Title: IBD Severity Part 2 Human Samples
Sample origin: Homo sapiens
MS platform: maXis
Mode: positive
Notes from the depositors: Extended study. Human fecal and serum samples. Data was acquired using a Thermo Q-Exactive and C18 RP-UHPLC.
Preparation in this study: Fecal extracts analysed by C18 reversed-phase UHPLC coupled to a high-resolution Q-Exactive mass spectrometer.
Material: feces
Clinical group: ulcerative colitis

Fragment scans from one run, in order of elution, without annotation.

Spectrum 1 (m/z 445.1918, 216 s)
122.0614(0.08); 124.0747(0.28); 136.0762(0.08); 180.1021(1.00); 181.1067(0.16)
202.0786(0.10); 263.1413(0.07); 308.1167(0.07); 395.1978(0.07); 445.1854(0.10)

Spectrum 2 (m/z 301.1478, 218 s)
91.0534(0.15); 95.0493(0.16); 106.0648(0.18); 107.0483(1.00); 120.0815(0.30)
121.0879(0.23); 123.0436(0.87); 124.0755(0.25); 136.0390(0.14); 180.1016(0.51)

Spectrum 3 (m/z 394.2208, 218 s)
70.0653(0.03); 120.0803(0.09); 121.0852(0.03); 124.0754(0.19); 138.0909(0.06)
162.0888(0.02); 180.1013(1.00); 181.0510(0.02); 181.1045(0.12); 303.1701(0.03)

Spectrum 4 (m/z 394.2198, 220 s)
86.0961(0.04); 109.0633(0.03); 120.0794(0.14); 124.0739(0.15); 138.0928(0.07)
151.0763(0.03); 162.0920(0.03); 180.1012(1.00); 181.1054(0.08); 303.1671(0.06)

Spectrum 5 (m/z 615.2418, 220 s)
84.0801(0.04); 86.0955(0.05); 180.1023(1.00); 181.1041(0.12); 232.0983(0.04)
238.0379(0.12); 303.1698(0.47); 304.1729(0.06); 312.1111(0.04); 313.0731(0.05)

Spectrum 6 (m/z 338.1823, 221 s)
96.0810(0.06); 124.0753(0.33); 136.0753(1.00); 137.0780(0.09); 146.0601(0.04)
164.0703(0.95); 165.0717(0.20); 181.0174(0.04); 182.0799(0.11); 239.0934(0.04)

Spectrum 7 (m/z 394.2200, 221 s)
120.0790(0.05); 121.0851(0.04); 124.0751(0.18); 138.0888(0.03); 162.0934(0.03)
180.1012(1.00); 181.1048(0.16); 216.0925(0.02); 270.1293(0.02); 303.1710(0.08)

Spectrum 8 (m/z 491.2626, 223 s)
84.9590(0.13); 156.0478(0.19); 180.1004(0.30); 341.1403(0.15); 370.2375(0.18)
386.2164(0.17); 388.1928(0.13); 392.2250(0.42); 404.2246(1.00); 405.2281(0.18)

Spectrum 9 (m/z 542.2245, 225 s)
72.0812(0.04); 124.0745(0.07); 129.1052(0.04); 180.1020(1.00); 181.1055(0.13)
250.0373(0.04); 303.1327(0.03); 303.1712(0.31); 304.1720(0.04); 523.1724(0.03)

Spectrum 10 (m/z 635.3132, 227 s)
86.0951(0.05); 180.1021(0.05); 303.1681(0.11); 343.1656(1.00); 344.1681(0.32)
345.1725(0.05); 466.2283(0.12); 467.2408(0.10); 511.2309(0.11); 635.3080(0.24)

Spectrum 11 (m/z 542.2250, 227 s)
124.0755(0.11); 136.0744(0.05); 180.1013(1.00); 181.1052(0.08); 195.0798(0.04)
205.0999(0.05); 250.0372(0.06); 303.1709(0.19); 336.1771(0.04); 418.1846(0.06)

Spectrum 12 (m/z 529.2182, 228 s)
124.0748(0.08); 180.1016(1.00); 181.1038(0.12); 209.0373(0.24); 222.0575(0.06)
227.0476(0.61); 228.0502(0.07); 229.0483(0.06); 303.1685(0.27); 402.1114(0.05)

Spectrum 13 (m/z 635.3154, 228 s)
120.0796(0.05); 180.0992(0.06); 303.1695(0.06); 343.1644(1.00); 344.1674(0.26)
414.0938(0.05); 467.2577(0.10); 508.2135(0.05); 632.2948(0.05); 635.3094(0.14)

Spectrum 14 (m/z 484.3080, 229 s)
124.0758(0.14); 180.1013(1.00); 303.1691(0.32); 323.1005(0.34); 327.1573(0.19)
341.1121(0.43); 358.1334(0.38); 359.1425(0.15); 466.2961(0.19); 484.3018(0.53)

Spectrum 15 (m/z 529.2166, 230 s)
124.0746(0.14); 180.1013(1.00); 181.1040(0.14); 209.0372(0.29); 227.0479(0.61)
228.0508(0.10); 229.0460(0.06); 303.1703(0.20); 304.1706(0.04); 357.1181(0.04)

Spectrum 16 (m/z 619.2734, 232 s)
331.9537(0.10); 393.9708(0.20); 413.9768(0.15); 415.9706(0.13); 455.9870(0.21)
475.9938(0.25); 477.9895(0.39); 540.0066(1.00); 558.0168(0.35); 619.2659(0.17)

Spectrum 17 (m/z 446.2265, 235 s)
112.0864(0.03); 124.0745(0.11); 138.0908(0.03); 142.0424(0.29); 144.0587(0.44)
145.0592(0.05); 146.0540(0.05); 180.1015(1.00); 181.1021(0.09); 303.1679(0.06)

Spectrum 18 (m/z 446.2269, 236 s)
101.0149(0.03); 124.0751(0.06); 142.0430(0.34); 143.0484(0.04); 144.0582(0.52)
145.0605(0.06); 180.1016(1.00); 181.1037(0.11); 303.1724(0.08); 357.1136(0.03)

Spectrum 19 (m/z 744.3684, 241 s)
133.0875(0.03); 180.1016(0.51); 181.1044(0.06); 303.1704(1.00); 304.1744(0.14)
305.1780(0.04); 317.1104(0.11); 442.2026(0.10); 443.1947(0.03); 607.2729(0.03)

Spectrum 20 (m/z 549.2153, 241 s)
84.0827(0.09); 124.0764(0.27); 180.1016(1.00); 181.1025(0.14); 212.0701(0.08)
225.1121(0.07); 303.1701(0.29); 407.1562(0.07); 425.1778(0.10); 479.2391(0.06)

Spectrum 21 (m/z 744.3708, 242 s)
124.0756(0.02); 180.1015(0.54); 181.1037(0.06); 301.1568(0.02); 303.1711(1.00)
304.1733(0.17); 317.1131(0.10); 442.1997(0.14); 443.2057(0.04); 607.2776(0.03)

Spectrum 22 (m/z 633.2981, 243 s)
180.1012(0.34); 303.1716(0.15); 345.1443(0.24); 450.2089(0.25); 465.2244(0.35)
508.2075(0.83); 509.2145(1.00); 510.2169(0.27); 613.2487(0.15); 631.2728(0.13)

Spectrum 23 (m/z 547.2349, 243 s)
120.0798(0.07); 124.0748(0.16); 180.1016(1.00); 181.1050(0.09); 236.1162(0.05)
303.1664(0.25); 345.1273(0.05); 363.1442(0.04); 385.1122(0.05); 425.1476(0.05)

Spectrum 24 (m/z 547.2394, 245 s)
86.0961(0.07); 96.0778(0.07); 124.0743(0.18); 144.0781(0.06); 180.1013(1.00)
303.1685(0.41); 315.1348(0.08); 345.1195(0.07); 366.1711(0.07); 424.1617(0.07)

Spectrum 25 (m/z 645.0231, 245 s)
180.1065(0.43); 289.0820(0.24); 303.1723(0.60); 304.1778(0.42); 462.0992(0.26)
472.2385(0.26); 622.0264(0.25); 642.3176(0.29); 643.3038(0.46); 645.0162(1.00)

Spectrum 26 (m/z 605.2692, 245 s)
180.0993(0.20); 303.1698(0.17); 462.1685(0.16); 464.2173(0.19); 466.2311(0.12)
480.1763(1.00); 481.1855(0.77); 482.1855(0.20); 587.2485(0.12); 605.2604(0.30)

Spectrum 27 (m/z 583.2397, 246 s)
124.0756(0.08); 180.1015(0.97); 181.1041(0.10); 281.0728(0.08); 303.1731(0.24)
305.1063(1.00); 306.1113(0.31); 343.1623(0.15); 441.1210(0.08); 581.3701(0.05)

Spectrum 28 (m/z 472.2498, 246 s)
124.0750(0.04); 162.0907(0.03); 168.0634(0.03); 180.1018(1.00); 181.1043(0.10)
303.1701(0.10); 304.1715(0.04); 347.1562(0.09); 348.1630(0.04); 470.3224(0.02)

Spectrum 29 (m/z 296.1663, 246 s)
110.0588(0.35); 124.0754(1.00); 125.0808(0.46); 170.0791(0.14); 180.1029(0.12)
211.1230(0.10); 214.9143(0.09); 225.1365(0.10); 271.1508(0.14); 285.1601(0.29)

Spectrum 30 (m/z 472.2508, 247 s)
84.0794(0.03); 124.0761(0.14); 125.0809(0.06); 138.0906(0.03); 168.0641(0.09)
180.1018(1.00); 181.1037(0.11); 303.1685(0.11); 347.1620(0.12); 348.1652(0.05)

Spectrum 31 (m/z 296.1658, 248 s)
96.0804(0.12); 110.0594(0.25); 124.0751(1.00); 125.0834(0.46); 126.0910(0.09)
164.0703(0.23); 180.0992(0.15); 211.1224(0.13); 283.1426(0.08); 285.1592(0.39)

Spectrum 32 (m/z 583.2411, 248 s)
124.0744(0.16); 180.1008(0.96); 181.1043(0.18); 303.1669(0.24); 305.1084(1.00)
306.1096(0.26); 307.1298(0.05); 343.1664(0.36); 344.1692(0.07); 442.1266(0.05)

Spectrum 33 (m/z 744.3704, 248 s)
180.1014(0.73); 181.1052(0.09); 303.1709(1.00); 304.1734(0.29); 305.1813(0.05)
317.1162(0.17); 318.1145(0.04); 442.1947(0.13); 629.2548(0.07); 657.2569(0.04)

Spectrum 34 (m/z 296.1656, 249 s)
96.0796(0.08); 110.0594(0.41); 124.0750(1.00); 125.0828(0.55); 126.0898(0.07)
164.0695(0.23); 180.1004(0.07); 211.1227(0.09); 225.1384(0.08); 285.1592(0.25)

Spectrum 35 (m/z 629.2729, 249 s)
343.1639(0.37); 381.1138(0.31); 399.1230(0.52); 400.1294(0.19); 505.1872(0.15)
506.1963(0.94); 507.1985(0.20); 591.3199(0.13); 622.0335(0.21); 629.2670(1.00)

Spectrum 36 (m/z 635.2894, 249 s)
180.1021(0.13); 343.1627(0.45); 387.1279(1.00); 388.1365(0.32); 389.1431(0.13)
512.2109(0.91); 513.2124(0.29); 591.3145(0.16); 613.2952(0.13); 635.2827(0.64)

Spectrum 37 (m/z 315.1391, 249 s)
93.0691(0.04); 96.0810(0.06); 110.0602(0.22); 123.0663(0.04); 124.0750(0.81)
125.0816(1.00); 126.0900(0.60); 127.0892(0.05); 218.0786(0.05); 301.1591(0.05)

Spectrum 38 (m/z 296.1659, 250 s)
96.0805(0.09); 110.0589(0.20); 124.0753(1.00); 125.0822(0.46); 136.0738(0.13)
164.0709(0.21); 270.1359(0.08); 271.1447(0.07); 283.1413(0.15); 285.1588(0.29)

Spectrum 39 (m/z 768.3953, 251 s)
180.1028(0.11); 279.1369(0.07); 303.1674(0.21); 304.1757(0.09); 343.1602(0.06)
486.6847(0.06); 630.2569(0.07); 643.3044(0.06); 766.3696(0.32); 768.3864(1.00)

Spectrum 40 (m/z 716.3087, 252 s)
124.0760(0.04); 181.1045(0.06); 217.1145(0.04); 303.1706(0.13); 365.1416(0.04)
399.1208(0.04); 479.0626(0.04); 554.2477(0.20); 700.3098(0.05); 716.2980(1.00)

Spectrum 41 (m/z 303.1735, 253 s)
79.0534(0.01); 107.0742(0.02); 120.0798(0.24); 121.0877(0.17); 124.0748(0.02)
134.0954(0.03); 138.0914(0.05); 162.0910(0.07); 180.1020(1.00); 181.1034(0.07)

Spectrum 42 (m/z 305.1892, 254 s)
108.0782(0.02); 120.0798(0.20); 121.0877(0.17); 122.0911(0.01); 124.0742(0.04)
138.0895(0.03); 162.0905(0.06); 180.1010(1.00); 181.1045(0.09); 182.1048(0.02)

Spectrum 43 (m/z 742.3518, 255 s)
180.1019(0.32); 301.1529(0.21); 303.1701(0.67); 465.2238(0.24); 494.1920(1.00)
495.1992(0.35); 589.3008(0.35); 590.3032(0.20); 617.2625(0.76); 618.2642(0.45)

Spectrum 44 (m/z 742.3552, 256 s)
180.1035(0.24); 301.1564(0.15); 303.1711(0.28); 464.2167(0.20); 465.2239(0.16)
494.1931(1.00); 495.1971(0.27); 589.3035(0.24); 617.2585(0.82); 618.2620(0.35)

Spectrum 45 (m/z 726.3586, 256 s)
180.1028(0.06); 301.1591(0.04); 303.1787(0.05); 478.1959(1.00); 479.1992(0.31)
480.2085(0.06); 601.2626(0.11); 602.2745(0.07); 724.3336(0.08); 726.3519(0.55)

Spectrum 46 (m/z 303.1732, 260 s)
96.0789(0.07); 98.9737(0.06); 120.0789(0.30); 121.0891(0.36); 124.0761(0.19)
131.0006(0.08); 138.0915(0.12); 162.0908(0.09); 180.1020(1.00); 181.1051(0.08)

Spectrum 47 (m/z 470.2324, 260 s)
129.8689(0.04); 137.0574(0.06); 153.0538(0.04); 179.0875(0.05); 180.1013(0.20)
206.0924(0.04); 207.0644(0.04); 267.1120(0.05); 345.1438(1.00); 346.1470(0.39)

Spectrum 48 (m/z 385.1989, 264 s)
130.0646(1.00); 131.0668(0.11); 132.0557(0.07); 143.0814(0.02); 149.0845(0.05)
165.0345(0.03); 182.0630(0.71); 183.0670(0.07); 256.1370(0.02); 311.1201(0.02)

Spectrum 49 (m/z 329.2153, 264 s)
79.0542(0.07); 91.0518(0.07); 105.0695(0.11); 117.0693(0.05); 131.0840(0.07)
147.0456(0.07); 169.0164(0.05); 197.1316(0.06); 199.0593(0.04); 329.2119(1.00)

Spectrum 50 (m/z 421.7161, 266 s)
116.0714(0.12); 164.0535(0.10); 180.1039(0.21); 181.0558(1.00); 182.0595(0.10)
183.0524(0.10); 193.0984(0.19); 199.0662(0.15); 297.1240(0.17); 298.1257(0.13)

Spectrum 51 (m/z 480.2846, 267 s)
126.0214(0.20); 299.1379(0.16); 331.1647(0.29); 358.1478(0.35); 359.1592(0.34)
360.1573(0.17); 380.3330(1.00); 381.3363(0.27); 398.3417(0.37); 478.2983(0.29)

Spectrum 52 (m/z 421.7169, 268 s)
124.0746(0.27); 181.0551(1.00); 182.0592(0.25); 199.0675(0.14); 294.1125(0.11)
295.1413(0.12); 304.1737(0.13); 322.1303(0.14); 419.1902(0.21); 419.2234(0.14)

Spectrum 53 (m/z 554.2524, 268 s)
166.0863(0.01); 180.1052(0.02); 359.1845(0.01); 395.2487(0.01); 500.2111(0.02)
501.2164(0.01); 518.2228(0.04); 536.2357(0.08); 537.2401(0.04); 554.2462(1.00)

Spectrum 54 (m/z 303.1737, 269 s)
110.0957(0.17); 120.0827(0.24); 121.0868(0.44); 124.0751(0.54); 134.0950(0.16)
136.0760(0.11); 138.0911(0.37); 153.0161(0.15); 180.1023(1.00); 181.1053(0.19)

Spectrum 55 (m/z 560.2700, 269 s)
180.1018(0.10); 181.0566(0.05); 181.1074(0.06); 301.1506(0.06); 303.1749(0.04)
462.2675(0.04); 554.2484(0.05); 557.2512(0.09); 558.2458(0.08); 560.2631(1.00)

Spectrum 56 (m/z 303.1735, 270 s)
91.0521(0.07); 120.0796(0.45); 121.0868(0.34); 124.0754(0.60); 125.0756(0.08)
134.0956(0.08); 138.0878(0.08); 153.0176(0.18); 180.1017(1.00); 181.1055(0.09)

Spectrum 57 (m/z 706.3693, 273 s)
180.0989(0.09); 303.1707(0.13); 430.1929(0.07); 456.2479(0.09); 458.2076(1.00)
459.2076(0.32); 532.7629(0.07); 582.2823(0.13); 704.3964(0.09); 706.3598(0.88)

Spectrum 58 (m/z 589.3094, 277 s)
343.1644(0.17); 346.1924(0.13); 348.2083(0.20); 392.1968(0.13); 406.2131(0.16)
421.2355(0.23); 464.2177(1.00); 465.2241(0.74); 466.2312(0.37); 589.3023(0.23)

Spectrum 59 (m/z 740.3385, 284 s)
450.1615(0.20); 451.1642(0.06); 452.1883(0.18); 543.2212(0.12); 544.2346(0.06)
615.2368(0.06); 616.2562(0.07); 622.0176(0.06); 738.3110(0.10); 740.3292(1.00)

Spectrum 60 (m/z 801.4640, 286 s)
180.1023(0.26); 209.1286(0.15); 291.1689(0.15); 303.1693(0.81); 304.1689(0.17)
387.2172(0.14); 499.2898(0.22); 511.2903(1.00); 512.2996(0.22); 676.3675(0.19)

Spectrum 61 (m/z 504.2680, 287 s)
411.2251(0.02); 424.2553(0.03); 450.2383(0.02); 458.2494(0.02); 460.2746(0.02)
469.2465(0.02); 486.2504(0.13); 487.2556(0.05); 488.2582(0.02); 504.2633(1.00)

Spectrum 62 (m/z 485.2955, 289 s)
319.2462(0.10); 337.2533(0.24); 338.2576(0.10); 412.2854(1.00); 413.2794(0.33)
414.2858(0.05); 430.2932(0.24); 431.2988(0.10); 467.3194(0.05); 470.2910(0.07)

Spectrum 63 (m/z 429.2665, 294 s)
95.0842(0.06); 171.1126(0.05); 257.1288(0.05); 305.1043(0.05); 335.2351(0.06)
392.2031(0.06); 409.2061(0.06); 427.2074(0.09); 427.2475(0.06); 429.2604(1.00)

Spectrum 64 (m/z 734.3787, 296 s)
180.1000(0.04); 303.1702(0.04); 305.1057(0.08); 307.1219(0.29); 308.1246(0.05)
430.1905(0.12); 432.2065(1.00); 433.2101(0.27); 434.2082(0.07); 734.3706(0.03)

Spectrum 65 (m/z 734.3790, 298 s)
180.1030(0.06); 305.1054(0.15); 306.1115(0.04); 307.1217(0.39); 308.1258(0.06)
430.1903(0.13); 431.1935(0.04); 432.2064(1.00); 433.2092(0.28); 434.2054(0.09)

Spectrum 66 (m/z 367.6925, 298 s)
124.0767(0.17); 128.0276(0.14); 166.0845(0.20); 179.0939(0.20); 180.1020(1.00)
181.1044(0.16); 303.1675(0.17); 305.1090(0.27); 306.1156(0.32); 307.1209(0.65)

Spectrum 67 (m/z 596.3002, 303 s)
166.0891(0.13); 180.1014(0.41); 301.1506(0.07); 303.1701(0.23); 307.0565(0.10)
392.6509(0.07); 576.2704(0.09); 579.2841(0.08); 594.2786(0.11); 596.2919(1.00)

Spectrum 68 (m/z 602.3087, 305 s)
152.0530(0.13); 180.0482(0.40); 214.0338(0.28); 297.1862(0.31); 301.1588(0.13)
329.1571(0.14); 510.2148(1.00); 511.2177(0.56); 512.2110(0.22); 584.2862(0.24)

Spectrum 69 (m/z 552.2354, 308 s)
180.1012(0.16); 395.2247(0.29); 413.2350(1.00); 414.2393(0.19); 431.2494(0.26)
493.1929(0.95); 494.1986(0.21); 511.2034(0.71); 512.2102(0.23); 529.2139(0.22)

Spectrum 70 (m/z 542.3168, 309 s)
162.1103(0.35); 185.1336(0.13); 227.1421(0.27); 236.0923(0.24); 317.2271(0.33)
335.2357(1.00); 336.2390(0.14); 353.2488(0.34); 488.2767(0.20); 506.2912(0.27)

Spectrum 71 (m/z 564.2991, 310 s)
141.0705(0.04); 275.0889(0.04); 339.2710(0.04); 409.1830(0.04); 411.1866(0.03)
463.3126(0.03); 545.3403(0.03); 546.2866(0.10); 562.2653(0.04); 564.2919(1.00)

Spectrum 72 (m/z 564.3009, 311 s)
142.9384(0.03); 231.1055(0.04); 357.2764(0.05); 411.1942(0.06); 438.2319(0.04)
491.1859(0.04); 529.2043(0.04); 546.2744(0.06); 547.2970(0.04); 564.2957(1.00)

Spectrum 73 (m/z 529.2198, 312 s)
180.0469(0.21); 277.2242(0.07); 355.2645(0.14); 429.2335(0.08); 431.2761(1.00)
432.2840(0.28); 447.2403(0.09); 449.2859(0.07); 465.2555(0.08); 527.3352(0.09)

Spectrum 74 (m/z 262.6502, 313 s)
81.0687(0.14); 169.0690(0.16); 170.0769(0.29); 183.0822(0.23); 197.1078(0.14)
206.1138(0.48); 215.1188(0.42); 224.1235(1.00); 233.1297(0.43); 242.1326(0.15)

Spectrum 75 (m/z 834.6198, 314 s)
355.2631(0.29); 356.2677(0.08); 373.2735(0.37); 374.2764(0.11); 391.2854(0.05)
426.3210(0.17); 427.3241(0.05); 431.2773(1.00); 432.2804(0.13); 449.2888(0.06)

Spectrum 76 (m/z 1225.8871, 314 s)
355.2635(0.12); 373.2737(0.49); 374.2780(0.14); 391.2848(0.07); 799.5729(0.16)
800.5726(0.07); 801.5809(0.03); 817.5817(1.00); 818.5855(0.55); 819.5906(0.15)

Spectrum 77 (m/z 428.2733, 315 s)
159.1162(0.03); 213.1637(0.03); 245.1551(0.04); 319.2426(0.02); 337.2508(0.06)
355.2632(1.00); 356.2665(0.25); 357.2706(0.04); 373.2723(0.12); 374.2781(0.03)

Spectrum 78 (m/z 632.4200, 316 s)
124.0807(0.07); 355.2601(1.00); 356.2675(0.25); 373.2716(0.37); 374.2788(0.10)
428.2635(0.08); 428.7805(0.12); 465.2511(0.21); 532.3029(0.09); 605.1973(0.07)

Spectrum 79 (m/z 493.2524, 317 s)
411.2183(0.16); 429.2321(0.32); 431.2741(0.13); 447.2403(0.81); 448.2496(0.15)
456.2454(0.17); 465.2534(1.00); 466.2577(0.26); 483.2614(0.34); 484.2615(0.10)

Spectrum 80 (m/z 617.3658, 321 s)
180.1022(0.20); 202.0831(0.17); 313.1523(0.25); 325.1527(0.21); 327.1949(0.62)
477.9911(0.28); 492.2755(1.00); 493.2772(0.47); 540.0062(0.57); 558.0202(0.23)

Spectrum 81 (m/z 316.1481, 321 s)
124.0775(0.09); 134.0950(0.04); 180.1017(1.00); 181.1029(0.17); 204.0309(0.19)
222.0434(0.16); 240.0523(0.21); 242.0693(0.07); 256.0999(0.05); 258.0633(0.06)

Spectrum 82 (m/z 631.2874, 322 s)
329.1172(0.39); 347.1278(1.00); 357.2790(0.52); 365.1380(0.76); 366.1385(0.27)
431.2481(0.29); 449.2543(0.17); 506.1985(0.24); 508.2113(0.57); 631.2856(0.80)

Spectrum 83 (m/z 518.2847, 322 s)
180.1005(0.10); 395.2294(0.21); 413.2352(0.61); 414.2390(0.17); 431.2476(0.89)
432.2537(0.30); 449.2575(0.73); 450.2594(0.24); 467.2679(1.00); 468.2739(0.30)

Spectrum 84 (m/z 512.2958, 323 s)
180.1012(0.79); 303.1692(1.00); 304.1721(0.22); 316.1436(0.85); 329.1149(0.30)
347.1281(0.81); 365.1391(0.78); 467.2696(0.16); 492.3102(0.47); 493.3146(0.16)

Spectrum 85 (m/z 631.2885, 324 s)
329.1172(0.55); 347.1277(0.84); 348.1299(0.25); 365.1384(0.99); 366.1420(0.28)
452.1858(0.33); 508.2132(0.46); 532.3029(0.81); 533.3024(0.29); 631.2798(1.00)

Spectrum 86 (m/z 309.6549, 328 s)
95.0855(0.40); 107.0839(0.64); 119.0862(0.41); 121.1019(0.38); 210.0043(0.39)
213.1617(0.39); 237.1085(0.39); 274.1339(1.00); 283.1332(0.79); 292.1439(0.45)

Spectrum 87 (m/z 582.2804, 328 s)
180.1030(0.03); 201.1629(0.03); 238.1238(0.03); 447.1112(0.04); 465.2529(0.04)
520.2792(0.03); 539.2859(0.04); 564.2659(0.08); 580.2800(0.03); 582.2735(1.00)

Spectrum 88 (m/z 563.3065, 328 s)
337.2532(0.18); 490.2963(1.00); 491.3030(0.37); 492.2967(0.10); 508.3034(0.34)
509.3018(0.09); 526.3168(0.14); 544.3331(0.07); 548.3027(0.21); 549.3033(0.07)

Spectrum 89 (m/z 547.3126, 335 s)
236.0964(0.09); 340.2702(0.10); 431.2455(0.19); 467.2757(0.23); 490.2884(0.12)
491.3044(0.11); 492.3101(1.00); 493.3131(0.29); 520.2813(0.09); 532.3049(0.11)

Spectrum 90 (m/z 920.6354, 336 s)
339.2629(0.07); 465.2561(0.03); 492.3103(1.00); 493.3120(0.33); 494.3205(0.08)
510.3202(0.62); 511.3246(0.17); 528.3320(0.50); 529.3413(0.14); 530.3489(0.05)

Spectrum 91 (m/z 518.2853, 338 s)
395.2264(0.19); 413.2349(0.79); 414.2384(0.20); 431.2460(1.00); 432.2522(0.25)
447.2430(0.22); 449.2571(0.87); 450.2617(0.22); 467.2673(0.44); 468.2682(0.15)

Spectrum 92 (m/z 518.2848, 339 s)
395.2262(0.30); 413.2378(0.49); 414.2397(0.17); 431.2466(1.00); 432.2472(0.20)
447.2374(0.25); 449.2556(0.93); 450.2593(0.28); 467.2672(0.56); 468.2691(0.14)

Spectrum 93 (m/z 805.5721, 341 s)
401.2564(0.04); 413.2679(1.00); 414.1917(0.04); 414.2668(0.29); 415.2815(0.27)
416.2845(0.03); 417.2857(0.04); 431.2497(0.04); 431.2939(0.07); 672.6204(0.03)

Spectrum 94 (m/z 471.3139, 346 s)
79.0579(0.08); 111.0471(0.04); 257.1930(0.05); 306.0884(0.05); 455.3055(0.04)
469.3073(0.06); 471.3082(1.00)

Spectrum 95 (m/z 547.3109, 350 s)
215.1785(0.06); 339.2653(0.10); 492.3104(0.52); 493.3128(0.21); 520.2891(0.15)
520.7914(0.16); 529.7891(0.08); 532.3065(1.00); 533.3057(0.34); 545.3531(0.06)

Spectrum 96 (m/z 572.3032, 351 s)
380.1602(0.05); 444.1732(0.05); 445.1695(0.05); 518.3314(0.05); 528.3058(0.11)
529.3018(0.07); 572.2946(1.00)

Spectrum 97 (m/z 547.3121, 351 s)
339.2762(0.06); 492.3125(0.71); 493.3187(0.09); 510.3230(0.07); 512.7849(0.05)
520.2892(0.07); 520.7865(0.10); 521.3112(0.05); 532.3058(1.00); 533.3005(0.20)

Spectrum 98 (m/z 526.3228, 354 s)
145.1003(0.40); 147.1158(0.13); 149.1315(0.22); 213.1628(0.12); 215.1795(0.14)
309.2570(1.00); 310.2599(0.29); 337.2527(0.25); 355.2627(0.42); 356.2660(0.14)

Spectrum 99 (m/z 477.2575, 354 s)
395.2260(0.09); 413.2364(0.22); 414.2384(0.10); 431.2471(0.85); 432.2488(0.28)
449.2580(1.00); 450.2599(0.27); 451.2685(0.04); 467.2682(0.19); 468.2690(0.07)

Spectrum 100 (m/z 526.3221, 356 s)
145.1004(0.20); 149.1325(0.18); 213.1623(0.13); 215.1770(0.13); 309.2578(1.00)
310.2630(0.20); 337.2522(0.30); 355.2617(0.38); 431.2474(0.15); 449.2589(0.19)

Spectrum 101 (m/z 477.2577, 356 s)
395.2273(0.19); 396.2277(0.07); 413.2356(0.23); 414.2419(0.08); 431.2469(0.69)
432.2473(0.19); 449.2562(1.00); 450.2625(0.27); 467.2658(0.17); 468.2691(0.07)

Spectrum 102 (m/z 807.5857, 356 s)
357.2810(0.07); 358.2828(0.03); 415.2814(1.00); 416.2843(0.24); 417.2903(0.05)
433.2926(0.24); 434.2964(0.05); 449.2539(0.02); 467.2672(0.02); 805.5247(0.02)

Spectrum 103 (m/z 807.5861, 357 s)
357.2820(0.07); 381.3086(0.03); 415.2817(1.00); 416.2867(0.25); 417.2949(0.03)
433.2894(0.19); 434.2924(0.04); 435.3010(0.03); 449.2580(0.03); 528.8541(0.03)

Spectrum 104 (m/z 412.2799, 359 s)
175.1484(0.05); 195.1389(0.05); 215.1783(0.05); 243.2108(0.06); 247.1708(0.05)
275.1987(0.07); 321.2580(0.06); 339.2682(0.07); 357.2780(1.00); 358.2831(0.23)

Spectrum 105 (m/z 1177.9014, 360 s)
357.2790(0.79); 358.2827(0.19); 375.2894(0.40); 376.2924(0.10); 393.3001(0.08)
767.5825(0.11); 768.5876(0.05); 785.5933(1.00); 786.5966(0.54); 787.6003(0.15)

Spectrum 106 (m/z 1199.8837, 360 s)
415.2823(0.64); 416.2860(0.17); 417.2888(0.02); 433.2924(0.10); 434.2961(0.03)
608.4206(0.03); 608.9219(0.02); 807.5756(1.00); 808.5794(0.52); 809.5830(0.14)

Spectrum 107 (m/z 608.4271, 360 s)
339.2669(0.04); 357.2785(1.00); 358.2817(0.26); 394.2606(0.04); 412.2739(0.07)
412.7747(0.05); 421.2766(0.05); 431.2481(0.05); 449.2586(0.10); 608.4202(0.15)

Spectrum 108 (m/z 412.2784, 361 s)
135.1147(0.04); 149.1319(0.05); 195.1357(0.05); 221.1525(0.05); 247.1696(0.04)
275.1999(0.05); 339.2673(0.06); 357.2784(1.00); 358.2829(0.25); 395.2292(0.05)

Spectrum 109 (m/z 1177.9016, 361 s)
357.2791(0.85); 358.2821(0.21); 375.2894(0.41); 376.2924(0.10); 393.3013(0.07)
767.5829(0.10); 768.5864(0.05); 785.5936(1.00); 786.5977(0.47); 787.5999(0.14)

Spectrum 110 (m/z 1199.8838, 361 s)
413.2676(0.02); 415.2821(0.65); 416.2860(0.17); 417.2881(0.03); 433.2922(0.12)
434.2971(0.03); 807.5744(1.00); 808.5789(0.50); 809.5820(0.14); 810.5854(0.03)

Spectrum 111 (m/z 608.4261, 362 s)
339.2683(0.05); 357.2794(1.00); 358.2818(0.26); 403.7696(0.05); 412.2758(0.07)
412.7714(0.05); 421.2786(0.07); 421.7808(0.05); 449.2561(0.07); 608.4194(0.10)

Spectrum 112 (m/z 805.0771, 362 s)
357.2790(0.04); 413.2655(0.04); 415.2822(1.00); 416.2855(0.20); 417.2884(0.02)
433.2931(0.16); 434.2966(0.04); 608.4207(0.17); 608.9214(0.10); 609.4219(0.05)

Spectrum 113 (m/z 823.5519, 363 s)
357.2809(0.98); 383.3343(0.56); 401.3463(0.27); 431.2526(0.49); 449.2594(1.00)
467.2709(0.59); 468.2688(0.34); 627.3940(0.33); 627.8879(0.46); 821.5258(0.36)

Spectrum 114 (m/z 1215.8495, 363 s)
357.2754(0.10); 375.2748(0.05); 785.5900(0.05); 821.5353(0.05); 823.5391(1.00)
824.5381(0.45); 825.5449(0.18); 826.5493(0.04); 829.5534(0.07); 830.5802(0.04)

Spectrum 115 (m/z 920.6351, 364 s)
339.2711(0.04); 473.3250(0.03); 492.3104(1.00); 493.3164(0.32); 494.3207(0.11)
510.3204(0.84); 511.3233(0.26); 512.3393(0.05); 528.3297(0.10); 529.3375(0.07)

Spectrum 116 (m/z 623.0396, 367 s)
393.9726(0.10); 413.9799(0.07); 415.9759(0.11); 455.9879(0.09); 475.9947(0.15)
477.9892(0.29); 540.0065(0.78); 541.0090(0.09); 558.0152(0.23); 623.0322(1.00)

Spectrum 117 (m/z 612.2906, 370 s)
548.2724(0.13); 566.2769(0.49); 567.2848(0.21); 568.3087(0.13); 584.2887(1.00)
585.2914(0.29); 585.7413(0.11); 586.2977(0.14); 602.2996(0.33); 603.3038(0.13)

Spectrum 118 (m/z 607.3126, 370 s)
413.2611(0.05); 548.2739(0.23); 549.2778(0.07); 550.3080(0.05); 566.2754(0.47)
567.2867(0.25); 584.2905(1.00); 585.2927(0.29); 602.2961(0.30); 603.2944(0.09)
